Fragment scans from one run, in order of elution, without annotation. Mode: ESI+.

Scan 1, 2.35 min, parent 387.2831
(97.0589 100); (109.0606 96); (105.0683 91); (123.0848 83); (271.2050 56); (98.9732 52);
(298.9741 49); (108.0470 46); (369.1130 45); (272.2081 44); (282.2820 42); (95.0798 40);
(385.3449 40); (341.0425 39); (291.2731 36); (106.0671 34); (282.9561 33); (347.0312 29);
(228.0742 27); (253.1880 23); (323.0292 21); (369.2691 18); (290.0445 16); (288.8926 15);
(105.1344 12); (278.9526 8)

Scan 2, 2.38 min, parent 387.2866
(387.2896 100); (97.0574 56); (271.2022 48); (289.2234 30); (109.0708 25); (105.0576 18);
(108.0467 17); (369.2723 15); (290.2817 15); (119.0856 10); (351.8663 9); (98.0484 7);
(357.1420 7); (110.0621 5); (272.2762 5); (110.1365 4); (256.9843 3)

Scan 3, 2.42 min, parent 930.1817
(293.0996 100); (640.1252 50); (639.0850 34); (294.1081 21); (243.2062 18); (638.0800 16);
(616.9637 13); (295.3198 10); (523.8945 9); (296.1428 8); (636.5311 7); (315.0429 6);
(836.2242 6); (317.0511 5); (314.7906 3); (293.2935 2)

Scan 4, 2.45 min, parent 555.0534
(324.0636 100); (396.0370 83); (293.0797 64); (368.0484 64); (124.9994 49); (140.9968 45);
(346.0049 34); (362.0589 30); (331.9933 29); (114.0162 29); (139.0353 29); (278.0362 29);
(438.2001 29); (98.9970 27); (102.0492 27); (112.0531 27); (391.8928 25); (367.0174 24);
(352.0474 23); (478.1120 23); (308.0632 21); (309.1049 21); (505.9373 20); (371.9900 19);
(127.0108 17); (397.0627 16); (293.1854 16); (368.2563 14)

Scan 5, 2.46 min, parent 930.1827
(293.1011 100); (294.0986 78); (639.1044 42); (640.6298 31); (373.0739 30); (694.5741 27);
(256.0480 24); (295.1024 24); (641.1174 23); (116.0761 23); (682.0422 20); (377.0482 12);
(416.8163 12); (568.0632 9); (694.8276 9); (704.2525 9); (533.8249 8); (516.1025 8);
(295.3597 5); (291.7047 4)

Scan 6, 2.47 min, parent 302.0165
(286.0603 100); (44.9373 31)

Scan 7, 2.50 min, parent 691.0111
(346.0091 100); (647.0242 69); (648.0440 59); (347.0258 53); (603.0198 42); (603.1835 36);
(293.0995 29); (634.2631 28); (132.0634 27); (141.1420 26); (112.1033 26); (322.0108 26);
(691.0092 25); (586.0106 23); (315.1044 23); (560.0190 23); (649.3367 22); (643.0592 21);
(630.1771 21); (646.0287 20); (512.1947 20); (303.0144 18); (689.0631 18); (357.1359 18);
(384.0301 18); (410.1393 18); (513.0613 17); (644.9819 17)

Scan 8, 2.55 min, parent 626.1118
(281.1128 100); (107.0465 50); (130.0491 31); (346.0114 25); (331.0427 22); (293.0838 19);
(347.0392 15); (279.1407 13); (142.0323 13); (407.1508 12); (303.0070 12); (457.9639 11);
(260.0072 10); (623.1195 9); (265.1489 9); (575.9741 8); (287.0592 8); (349.0990 7);
(186.0376 6); (451.1404 6); (113.1039 5); (338.0655 5); (332.0487 5); (328.9580 5);
(302.0078 5); (300.0404 4); (370.7254 4); (280.9675 4)

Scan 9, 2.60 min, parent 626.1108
(281.1144 100); (282.1125 45); (107.0488 42); (347.0084 29); (346.0028 26); (302.0354 22);
(293.0967 14); (429.0720 13); (130.0477 12); (261.0009 11); (337.0670 11); (375.9681 11);
(357.9371 10); (132.0673 10); (264.1073 10); (372.0597 10); (415.1429 10); (300.0190 9);
(344.1389 8); (460.9521 8); (285.0115 8); (337.1467 7); (460.1136 7); (331.0422 6);
(537.3105 5); (283.0966 4); (280.9517 2); (131.1010 2)

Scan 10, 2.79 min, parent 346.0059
(302.0210 100); (112.0996 70); (258.0275 25); (97.0739 18); (111.0962 17); (95.0581 17);
(346.0101 16); (99.1025 15); (132.9808 12); (100.9542 11); (98.0780 10); (144.9966 10);
(303.0255 9); (113.1003 8); (146.9609 7); (101.9632 7); (290.0398 6); (304.0316 6);
(105.0220 6); (305.0179 6); (130.0794 6); (148.9835 6); (115.9761 5); (234.1202 5);
(343.6967 5); (143.0794 5); (133.9848 5); (285.0332 5)

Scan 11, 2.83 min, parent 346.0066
(302.0181 100); (112.0928 39); (303.0248 22); (258.0285 22); (346.0049 13); (99.0923 13);
(97.0724 11); (111.0991 8); (259.0270 7); (98.0895 7); (261.0152 5); (114.9581 5);
(116.9876 5); (171.0222 5); (100.0976 5); (155.0033 5); (256.0224 4); (113.0977 4);
(99.9490 4); (143.9707 4); (287.1930 4); (125.9808 4); (128.9473 4); (265.1259 4);
(112.9863 4); (115.9776 4); (181.0004 4); (156.9697 4)

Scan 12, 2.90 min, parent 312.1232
(110.0384 100); (135.0301 84); (101.1117 69); (111.0378 50); (120.9527 50); (180.0902 35);
(107.0432 20); (292.1073 18); (190.9878 7)

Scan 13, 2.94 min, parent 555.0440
(324.0531 100); (325.0583 68); (293.1064 61); (396.0520 59); (152.0078 55); (114.0315 47);
(120.0458 43); (128.0125 41); (269.9519 39); (318.0560 33); (296.1009 33); (140.0155 32);
(100.9854 31); (537.8658 31); (352.0543 30); (347.0448 28); (360.8651 27); (393.9913 27);
(368.0440 25); (314.0161 24); (325.8659 22); (394.9892 22); (483.0730 22); (105.0411 18);
(154.9843 18); (353.0634 18); (144.0669 17); (126.0060 16)

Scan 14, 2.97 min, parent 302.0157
(103.0925 100); (285.0135 81); (101.0566 60)

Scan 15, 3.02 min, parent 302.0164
(127.0338 100); (102.0836 89); (112.0950 64); (132.0896 64); (123.1139 44); (110.1173 40);
(122.0837 18)

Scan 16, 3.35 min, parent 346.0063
(112.0967 100); (302.0213 95); (97.0693 48); (258.0284 42); (111.0872 36); (99.0862 24);
(145.9920 16); (95.0532 14); (96.0709 11); (117.9508 11); (303.0357 11); (114.9367 10);
(131.0832 10); (267.9059 9); (98.9779 9); (99.9974 8); (125.1078 8); (113.0710 8);
(97.9653 8); (130.9741 8); (268.9316 8); (143.0088 8); (300.6823 8); (126.9875 7);
(275.9922 7); (274.1078 7); (116.9867 7); (311.0730 7)

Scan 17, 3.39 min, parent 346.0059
(302.0193 100); (112.0998 76); (111.0918 34); (303.0203 33); (97.0688 33); (258.0383 22);
(113.0998 21); (261.0415 14); (114.0504 13); (283.2145 11); (95.0526 11); (130.0577 10);
(117.9630 9); (99.9431 9); (101.9740 8); (304.1232 8); (172.9693 8); (125.9736 7);
(145.9908 7); (301.0081 7); (143.0757 6); (126.9847 6); (97.9634 6); (132.9802 6);
(303.7517 5); (171.0152 4); (297.7690 4); (281.0210 4)

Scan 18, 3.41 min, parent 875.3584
(293.0976 100); (424.2112 26); (315.0752 19); (549.1050 15); (422.3264 13); (425.2225 11);
(355.0020 11); (859.3691 11); (422.1914 10); (585.2573 10); (429.3365 7); (294.9591 6);
(692.0289 5); (293.2747 4); (460.3415 4); (516.3452 3)

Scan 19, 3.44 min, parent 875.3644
(293.0948 100); (423.1972 21); (424.2215 15); (331.1248 14); (132.1005 13); (128.0531 12);
(586.2675 11); (144.0807 9); (422.3100 9); (293.2385 6); (144.8256 5); (294.7968 5);
(314.2843 3); (67.0290 3); (314.9438 3)

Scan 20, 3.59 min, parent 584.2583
(293.0987 100); (114.0527 11); (294.0946 11); (132.0626 10); (160.0532 5); (100.0398 4);
(335.3382 4); (324.0031 4); (539.9719 3); (353.1309 3); (357.3827 3); (345.9937 2);
(346.8036 2); (526.9858 2)

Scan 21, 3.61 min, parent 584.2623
(293.0960 100); (132.0662 13); (294.1012 13); (114.0537 8); (295.1123 7); (102.0499 5);
(337.0486 4); (68.9456 3); (345.0311 3); (497.4234 3); (221.8709 3); (422.2107 2)

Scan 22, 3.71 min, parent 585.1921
(293.0966 100); (132.0660 28); (114.0531 19); (294.0985 15); (102.0514 7); (557.6748 6);
(160.0627 5); (133.0710 5); (465.9843 4); (292.9695 4); (539.9062 4); (135.0059 4);
(115.0623 4); (266.0576 4); (292.7445 4); (295.1234 4); (112.0934 4); (141.0864 3);
(542.0366 3); (259.7355 3); (296.0551 3); (296.7266 3); (297.8730 3); (295.9055 2);
(518.0242 2)

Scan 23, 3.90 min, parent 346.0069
(302.0188 100); (112.0968 63); (303.0276 46); (258.0339 36); (97.0720 25); (111.0924 20);
(346.0070 11); (115.9742 9); (304.0239 8); (156.0884 8); (98.0728 7); (116.9527 7);
(301.0060 7); (125.9829 6); (130.9656 6); (144.9944 6); (110.0556 6); (127.9763 6);
(259.0312 6); (171.0239 6); (131.9777 6); (276.0724 6); (99.9440 6); (128.9672 6);
(102.9466 5); (133.9928 5); (284.0240 5); (155.0017 5)

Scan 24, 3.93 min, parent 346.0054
(302.0207 100); (112.0951 86); (97.0724 30); (303.0259 30); (111.0912 23); (259.0354 12);
(113.1005 12); (148.9702 12); (96.0666 9); (99.0845 9); (258.0273 9); (130.0217 9);
(98.0849 8); (162.9679 8); (95.0629 8); (100.9494 7); (300.0187 7); (344.2086 7);
(303.1550 7); (91.9270 6); (131.9706 6); (114.9836 6); (127.9751 6); (301.7316 6);
(172.0194 6); (346.0072 5); (302.3003 5); (304.7498 5)

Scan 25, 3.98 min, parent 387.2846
(387.2860 100); (281.9668 30); (109.0586 30); (97.0579 28); (315.1254 18); (342.0190 16);
(271.2002 16); (325.1400 16); (119.0918 15); (289.2070 15); (123.0790 15); (357.0186 15);
(321.2046 13); (159.1055 13); (385.0882 13); (120.0803 11); (289.0089 10); (305.9348 10);
(311.0232 9); (107.1075 8); (270.9576 7); (385.2109 7); (270.8522 6); (109.8827 3)

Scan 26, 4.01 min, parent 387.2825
(97.0506 100); (109.0595 80); (303.0305 60); (289.2252 48); (259.0026 44); (350.0402 38);
(271.2259 34); (133.0999 33); (313.9529 24); (344.9649 24); (371.0174 24); (94.9523 21);
(101.0468 20); (253.1750 20)

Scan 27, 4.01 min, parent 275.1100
(275.1094 100); (104.9042 6); (79.4545 5)

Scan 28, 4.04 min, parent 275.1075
(275.1080 100); (108.0784 13); (138.9931 10); (100.0753 8); (169.9265 6); (189.9860 5);
(71.9888 3)

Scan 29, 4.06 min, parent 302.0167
(285.0739 100); (258.0757 24)

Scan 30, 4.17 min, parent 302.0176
(300.1718 100); (125.0565 93); (132.0434 93); (115.0691 89); (133.0888 80); (113.9604 66);
(109.0736 36); (158.8602 30)

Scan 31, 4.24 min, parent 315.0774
(299.0368 100); (289.0538 77); (111.9992 61); (271.0325 58); (142.1552 35); (287.7884 35);
(262.0627 19)

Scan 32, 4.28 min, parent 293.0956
(132.0658 100); (114.0507 66); (160.0602 35); (102.0503 23); (161.0551 6); (101.0470 6);
(134.0712 6); (104.0609 6); (133.0765 4); (109.8416 3); (176.0374 3); (291.0899 2)

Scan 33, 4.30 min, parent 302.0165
(113.0528 100); (255.0334 95); (126.0886 84); (130.0566 80); (227.0974 73); (105.0578 68);
(230.0747 55); (98.0646 20)

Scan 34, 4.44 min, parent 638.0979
(293.0951 100); (294.1043 19); (160.0557 12); (101.0658 8); (132.0710 6); (114.0588 5);
(346.9982 5); (292.9388 5); (331.0467 4); (280.0392 4); (348.0111 3); (558.3624 3);
(295.1032 3); (367.9894 3); (345.9952 3); (293.8518 3); (519.9634 3); (524.0002 3);
(371.0222 3); (530.9666 3)

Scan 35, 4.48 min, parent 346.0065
(112.0979 100); (302.0235 81); (303.0259 72); (97.0704 55); (258.0343 35); (111.0952 30);
(116.9772 27); (346.0089 24); (285.0227 16); (96.9600 14); (155.9879 14); (95.0609 13);
(259.9648 13); (98.0494 12); (115.9756 12); (230.0326 11); (110.9824 10); (301.0147 10);
(99.9541 10); (113.9595 9); (156.9984 9); (259.0392 9); (326.0457 9); (100.9585 7);
(114.1105 6); (302.8307 5); (97.9587 5); (114.9428 5)

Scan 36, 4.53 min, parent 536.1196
(536.1198 100); (465.0351 38); (269.9982 31); (463.0391 19); (271.9984 19); (289.0060 17);
(385.0952 12); (360.1004 11); (302.0179 11); (387.1059 11); (362.1108 10); (286.9974 9);
(388.0977 8); (464.0312 8); (402.0948 8); (503.1096 7); (272.9973 7); (301.1486 7);
(299.9698 7); (314.2045 7); (411.0540 7); (346.0020 6); (502.1210 6); (255.9561 6);
(517.8438 6); (420.9943 6); (431.1390 6); (270.9854 5)

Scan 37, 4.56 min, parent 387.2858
(387.2844 100); (109.0829 91); (97.0602 64); (325.0422 33); (272.1744 32); (145.9836 30);
(289.0136 28); (310.0529 27); (98.0627 25); (342.9998 15); (100.9957 8); (97.9742 6);
(289.3526 5); (60.9361 3)

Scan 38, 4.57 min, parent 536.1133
(465.0344 100); (269.9964 69); (463.0455 62); (346.0016 59); (464.0332 59); (287.0007 52);
(362.0904 49); (271.9968 48); (387.0871 35); (288.9953 26); (270.9985 25); (403.0513 25);
(299.0586 24); (100.1070 23); (300.0896 22); (207.0430 21); (115.9762 20); (272.9899 20);
(296.9777 20); (402.1112 20); (360.1091 19); (518.1894 19); (113.0733 18); (323.9880 18);
(311.9564 17); (404.0880 17); (419.1503 17); (445.9348 15)

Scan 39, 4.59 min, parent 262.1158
(120.0458 100); (132.0574 44); (121.0448 27); (110.0722 25); (128.0594 23); (122.0562 17);
(123.0355 15)

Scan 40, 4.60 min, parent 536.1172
(536.1182 100); (269.9998 62); (271.9968 44); (463.0337 42); (387.0928 29); (464.0402 18);
(286.9951 18); (456.1988 16); (100.1055 16); (341.0268 15); (300.9988 15); (324.2026 13);
(393.9612 13); (234.1882 12); (384.0963 12); (518.1899 12); (385.1097 12); (313.0033 11);
(134.0179 11); (345.9870 11); (436.9747 11); (426.2249 11); (360.0914 10); (291.8383 10);
(468.9286 9); (318.0095 8); (434.8108 8); (256.8601 8)

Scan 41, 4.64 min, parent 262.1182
(120.0430 100); (121.0412 49); (94.0606 46); (102.0707 36); (262.1159 34); (106.1008 25);
(244.1058 22); (132.1182 10); (90.0090 7)

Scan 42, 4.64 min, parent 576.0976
(346.0080 100); (324.0543 42); (514.0912 38); (347.0202 36); (515.0915 33); (413.0831 32);
(496.0750 31); (532.1050 27); (352.0433 25); (541.1927 22); (516.1045 20); (302.0107 19);
(103.9336 19); (314.0724 19); (133.0403 18); (416.0786 18); (528.9282 17); (303.0312 16);
(290.0697 16); (326.0555 16); (357.2422 16); (540.0789 16); (134.0485 16); (449.0548 16);
(455.9448 15); (223.0668 15); (401.0711 15); (126.0106 14)

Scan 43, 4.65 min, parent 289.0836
(117.0585 100); (272.0130 97); (285.7251 77); (79.0908 23)

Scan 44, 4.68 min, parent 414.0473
(125.0107 100); (285.0782 77); (285.0107 68); (301.9921 45); (112.0408 44); (275.0388 43);
(145.0264 39); (259.0284 37); (397.0485 37); (291.0007 34); (128.0113 33); (403.2412 32);
(372.1036 31); (292.0889 27); (126.0112 26); (266.1010 26); (110.0748 23); (309.1704 22);
(125.8792 18); (122.0691 14); (367.2883 8); (345.6648 6)

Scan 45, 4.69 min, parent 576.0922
(514.1056 100); (346.0011 88); (112.0204 51); (533.1120 51); (413.0644 49); (352.0378 48);
(532.1234 47); (293.0507 46); (108.0638 39); (397.1087 35); (414.1257 32); (412.0878 32);
(416.1129 32); (274.0677 31); (364.0255 31); (324.0471 30); (347.0201 30); (432.0375 30);
(106.0704 28); (126.0105 28); (496.1094 28); (560.0974 28); (289.0614 28); (258.0264 27);
(379.9188 26); (534.0639 26); (315.1030 26); (482.1761 26)

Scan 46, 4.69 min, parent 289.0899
(118.0606 100); (115.0969 78); (287.0549 78); (198.9852 56); (122.0073 36); (109.0447 24);
(114.9212 12)

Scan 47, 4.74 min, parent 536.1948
(518.2006 100); (342.1680 19); (519.2004 18); (100.0679 7); (457.9796 7); (463.0534 7);
(114.0627 6); (265.1729 6); (355.9345 6); (520.1387 6); (493.7345 5); (509.4178 5);
(122.0250 5); (121.0705 5); (193.8674 5); (398.9742 5); (339.9262 5); (339.1306 4);
(286.9958 4); (313.1439 4); (417.0249 4); (393.8794 4); (403.9386 4); (300.1303 4);
(516.2427 4); (265.8505 4); (127.8908 3); (279.1051 3)

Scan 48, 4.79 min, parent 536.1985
(518.2061 100); (519.1995 49); (342.1704 14); (271.9928 12); (387.0952 11); (346.0095 9);
(101.0405 8); (471.9119 7); (344.0086 7); (343.1923 6); (257.9885 6); (340.9601 5);
(465.0320 5); (108.0404 5); (287.9991 5); (463.0211 5); (336.8267 4); (358.0879 4);
(502.3293 4); (287.0191 4); (466.9038 4); (409.6847 3); (357.0298 3); (517.3322 3);
(519.0568 3); (519.6915 3); (311.9426 3); (445.7160 2)

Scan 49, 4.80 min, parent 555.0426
(324.0684 100); (277.0411 40); (302.0108 38); (114.0238 37); (293.0969 37); (396.0375 34);
(126.0024 29); (340.1266 27); (168.0178 26); (327.2515 26); (332.0775 24); (453.9863 23);
(125.0059 22); (363.0615 22); (112.0249 20); (378.0839 20); (442.1532 20); (263.2243 20);
(368.0451 19); (258.0760 19); (350.1302 19); (441.9607 18); (292.0145 17); (231.9929 16);
(296.0642 16); (295.1157 16); (319.0212 16); (513.1354 16)

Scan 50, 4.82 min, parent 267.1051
(103.0350 100); (113.9572 33); (112.0937 27); (104.0393 24); (105.0755 21); (154.0733 17);
(257.9189 8); (102.9753 7); (255.7789 7)

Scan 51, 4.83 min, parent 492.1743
(316.1554 100); (103.0486 24); (280.8628 20); (179.0719 20); (299.1317 20); (397.9768 17);
(120.0466 17); (477.8765 14); (290.1118 14); (118.9456 13); (300.1484 13); (355.1157 12);
(179.9203 11); (302.0126 11); (458.1959 11); (265.0817 10); (327.0636 10); (489.8693 10);
(317.1447 10); (490.1785 9); (273.8963 9); (302.1871 7); (429.1545 6); (475.5445 6);
(300.0209 5); (353.9860 5); (489.2830 5); (369.7917 3)

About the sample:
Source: Homo sapiens
Acquired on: micrOTOF-Q II
Project: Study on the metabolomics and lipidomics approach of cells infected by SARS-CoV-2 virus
